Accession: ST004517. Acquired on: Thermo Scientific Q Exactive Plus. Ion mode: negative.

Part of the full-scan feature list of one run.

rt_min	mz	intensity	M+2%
4.34	428.131	1.3e5	-
4.35	373.173	2.3e5	-
4.35	269.067	1.4e5	-
4.35	302.173	1.3e5	-
4.37	629.194	4.2e5	7
4.37	274.094	1.3e5	-
4.39	278.115	2.1e5	-
4.40	161.082	2.3e5	-
4.40	557.224	1.7e5	-
4.41	245.115	5.6e5	-
4.41	227.104	2.2e5	-
4.42	254.067	3.3e5	-
4.43	472.159	5.0e5	4
4.44	477.125	6.1e5	5
4.44	431.120	3.4e5	-
4.44	227.057	2.1e5	-
4.44	344.183	1.6e5	-
4.44	183.067	1.2e5	-
4.46	167.035	1.6e5	-
4.46	394.126	1.2e5	-
4.46	292.131	1.2e5	-
4.49	347.121	8.3e5	3
4.49	569.258	4.1e5	-
4.49	259.130	4.0e5	3
4.50	158.082	6.9e5	-
4.50	221.093	6.7e5	-
4.50	362.139	5.2e5	4
4.50	346.162	3.9e5	-
4.50	374.157	3.4e5	6
4.50	360.141	1.6e5	-
4.50	702.332	1.5e5	-
4.50	299.071	1.4e5	-
4.50	488.216	1.1e5	-
4.50	286.177	9.8e4	-
4.50	116.072	9.5e4	-
4.50	202.072	9.3e4	-
4.50	481.084	1.7e5	-
4.50	218.049	1.2e5	-
4.51	391.209	1.4e5	-
4.51	204.030	1.4e5	-
